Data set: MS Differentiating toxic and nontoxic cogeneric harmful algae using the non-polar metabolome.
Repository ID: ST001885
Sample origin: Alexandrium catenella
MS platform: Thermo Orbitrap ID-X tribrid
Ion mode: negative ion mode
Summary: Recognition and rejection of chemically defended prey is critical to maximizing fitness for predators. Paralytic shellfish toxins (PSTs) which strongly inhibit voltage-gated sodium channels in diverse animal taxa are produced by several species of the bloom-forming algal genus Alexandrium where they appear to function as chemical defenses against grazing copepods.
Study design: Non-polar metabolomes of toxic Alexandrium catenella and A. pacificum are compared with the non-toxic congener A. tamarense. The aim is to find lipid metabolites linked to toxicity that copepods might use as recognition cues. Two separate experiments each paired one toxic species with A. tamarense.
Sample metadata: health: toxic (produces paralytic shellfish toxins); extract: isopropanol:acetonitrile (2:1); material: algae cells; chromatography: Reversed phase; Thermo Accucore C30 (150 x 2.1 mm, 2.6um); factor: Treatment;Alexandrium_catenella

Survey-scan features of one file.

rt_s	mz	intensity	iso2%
588	351.008	7.6e4	-
590	280.986	8.0e4	-
590	597.017	1.0e5	-
590	565.047	9.3e4	-
590	515.052	9.1e4	-
593	415.001	8.8e4	-
595	517.011	9.7e4	-
595	383.014	7.6e4	-
600	351.008	9.8e4	-
607	651.026	8.9e4	-
617	401.005	8.7e4	-
618	693.035	7.8e4	-
635	432.865	9.0e4	-
637	657.075	1.0e5	-
639	351.008	7.6e4	-
643	643.059	8.3e4	-
648	704.815	1.6e5	-
650	1765.951	1.3e5	-
650	631.040	9.9e4	-
650	629.043	9.3e4	-
651	597.079	9.4e4	-
652	568.839	1.3e5	-
658	623.113	9.4e4	-
660	842.787	8.4e4	-
661	376.903	8.2e4	-
662	645.056	9.7e4	-
663	784.828	9.3e4	-
663	782.831	2.9e5	-
674	714.844	3.7e5	-
674	570.836	8.9e4	-
675	510.882	3.4e5	-
675	444.891	1.3e5	-
675	238.932	1.3e5	-
675	595.082	8.5e4	-
676	908.778	9.2e4	-
676	351.008	7.8e4	-
677	500.853	1.1e5	-
681	706.812	1.0e5	-
683	840.790	1.1e5	-
684	625.110	9.6e4	-
